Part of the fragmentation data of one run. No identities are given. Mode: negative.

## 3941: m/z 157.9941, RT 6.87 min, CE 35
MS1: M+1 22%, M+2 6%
- 59.0135,"100"
- 60.0169,"28"

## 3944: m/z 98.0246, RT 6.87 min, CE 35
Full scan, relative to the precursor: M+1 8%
- 50.0124,"8"
- 52.9823,"8"
- 78.9587,"100"
- 84.0759,"7"

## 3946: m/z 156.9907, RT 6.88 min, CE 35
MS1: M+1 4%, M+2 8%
- 59.0135,"100"

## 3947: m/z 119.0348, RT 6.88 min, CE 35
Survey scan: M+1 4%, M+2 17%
- 59.0135,"100"

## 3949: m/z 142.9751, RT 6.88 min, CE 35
- 59.0135,"100"
- 60.0167,"3"
- 78.9585,"3"
- 80.9164,"4"

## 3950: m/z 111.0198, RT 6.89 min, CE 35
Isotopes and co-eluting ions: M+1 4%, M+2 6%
- 51.4942,"15"
- 53.2375,"22"
- 67.2288,"16"
- 96.5086,"14"
- 108.1664,"16"
- 111.0196,"100"

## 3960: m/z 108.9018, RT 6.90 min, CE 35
- 53.3910,"100"
- 64.2972,"75"
- 68.1561,"72"
- 92.1469,"74"
- 93.3520,"71"

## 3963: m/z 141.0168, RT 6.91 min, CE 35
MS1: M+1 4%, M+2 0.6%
- 59.0135,"100"

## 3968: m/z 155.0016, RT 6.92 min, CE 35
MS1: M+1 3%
- 59.0135,"100"
- 78.9587,"5"

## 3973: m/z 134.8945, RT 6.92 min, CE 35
- 59.0134,"23"
- 75.0081,"23"
- 99.9252,"39"
- 108.8749,"18"
- 134.8942,"100"

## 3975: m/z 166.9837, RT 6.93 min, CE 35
- 51.9891,"37"
- 63.0666,"34"
- 68.0897,"41"
- 94.0070,"42"
- 104.1063,"46"
- 120.8720,"37"
- 120.9415,"46"
- 138.9521,"75"
- 148.9727,"94"
- 166.9832,"100"

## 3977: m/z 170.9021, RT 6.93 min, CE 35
- 78.9587,"100"
- 96.9690,"49"
- 165.1200,"11"

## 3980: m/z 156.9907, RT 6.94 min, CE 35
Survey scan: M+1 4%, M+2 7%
- 59.0135,"100"

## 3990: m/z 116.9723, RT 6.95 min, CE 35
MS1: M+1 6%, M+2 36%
- 59.0134,"100"
- 72.9283,"36"
- 73.0290,"57"
- 75.0084,"41"
- 99.9252,"90"

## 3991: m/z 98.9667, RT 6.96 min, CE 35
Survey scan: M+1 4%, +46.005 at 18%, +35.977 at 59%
- 50.8513,"24"
- 52.8680,"21"
- 59.0134,"50"
- 59.8530,"22"
- 60.9926,"100"
- 69.3379,"22"
- 72.7068,"27"
- 72.7141,"26"
- 72.8726,"23"
- 80.9627,"23"
- 84.2902,"26"

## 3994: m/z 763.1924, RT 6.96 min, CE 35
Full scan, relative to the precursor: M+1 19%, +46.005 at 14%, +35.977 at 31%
- 60.9419,"51"
- 64.9656,"52"
- 78.9587,"75"
- 96.9690,"100"
- 132.1124,"60"
- 159.0921,"54"
- 251.1508,"60"
- 281.2096,"56"
- 288.2808,"65"
- 300.2793,"57"
- 316.0409,"60"
- 443.2129,"62"
- 515.3907,"64"
- 632.3650,"72"
- 690.2454,"72"
- 741.0955,"75"

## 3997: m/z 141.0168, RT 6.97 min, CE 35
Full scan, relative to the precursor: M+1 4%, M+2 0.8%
- 59.0135,"100"

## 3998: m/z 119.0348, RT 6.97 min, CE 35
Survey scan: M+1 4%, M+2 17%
- 59.0135,"100"

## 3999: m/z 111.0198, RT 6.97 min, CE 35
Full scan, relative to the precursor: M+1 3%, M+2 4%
- 52.4305,"22"
- 53.0022,"21"
- 54.4629,"20"
- 54.8706,"25"
- 60.1540,"23"
- 65.7778,"26"
- 72.1657,"28"
- 96.7256,"24"
- 111.0195,"100"

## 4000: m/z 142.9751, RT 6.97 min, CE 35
- 59.0135,"100"
- 80.9164,"3"

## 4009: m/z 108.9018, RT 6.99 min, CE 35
- 53.9364,"100"
- 63.8909,"90"
- 65.2402,"88"
- 78.2484,"86"
- 84.5850,"98"

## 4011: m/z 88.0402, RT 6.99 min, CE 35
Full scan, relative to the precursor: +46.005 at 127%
- 62.1323,"81"
- 69.7046,"80"
- 71.4096,"100"
- 75.4026,"70"
- 78.2488,"73"
- 79.0508,"87"

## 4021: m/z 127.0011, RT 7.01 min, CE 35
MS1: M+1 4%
- 59.0135,"100"
- 73.4698,"8"
- 79.2282,"8"
- 79.5271,"9"
- 79.7659,"9"
- 90.3998,"9"
- 93.6017,"9"
- 123.8953,"9"
- 124.0218,"10"

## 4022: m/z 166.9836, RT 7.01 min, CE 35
- 69.0592,"42"
- 101.9583,"48"
- 120.9413,"47"
- 127.0255,"44"
- 138.9517,"80"
- 148.9726,"97"
- 166.9828,"100"

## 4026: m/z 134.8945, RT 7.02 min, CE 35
- 59.0134,"62"
- 78.9151,"36"
- 78.9271,"32"
- 89.0890,"29"
- 92.0249,"54"
- 99.9252,"47"
- 107.0358,"47"
- 134.8942,"100"

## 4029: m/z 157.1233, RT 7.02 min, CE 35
- 59.0135,"100"

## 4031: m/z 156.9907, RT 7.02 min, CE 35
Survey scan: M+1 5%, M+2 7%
- 59.0135,"100"

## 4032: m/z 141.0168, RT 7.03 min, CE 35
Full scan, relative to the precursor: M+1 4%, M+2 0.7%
- 59.0135,"100"

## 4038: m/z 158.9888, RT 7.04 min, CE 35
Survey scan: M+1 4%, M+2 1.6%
- 59.0135,"100"
- 60.0169,"3"
- 61.0177,"5"

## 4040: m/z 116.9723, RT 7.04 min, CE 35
- 59.0133,"100"
- 73.0291,"44"
- 75.9910,"28"
- 95.9548,"29"
- 101.8910,"31"

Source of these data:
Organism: Vibrio cholerae
Mass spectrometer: Thermo Fusion Orbitrap
Study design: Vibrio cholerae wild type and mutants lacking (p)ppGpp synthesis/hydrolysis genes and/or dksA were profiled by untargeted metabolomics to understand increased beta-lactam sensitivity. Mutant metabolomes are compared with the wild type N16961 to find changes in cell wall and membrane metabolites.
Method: hilic neg
Strain: N16961 background
Material: bacterial cells
This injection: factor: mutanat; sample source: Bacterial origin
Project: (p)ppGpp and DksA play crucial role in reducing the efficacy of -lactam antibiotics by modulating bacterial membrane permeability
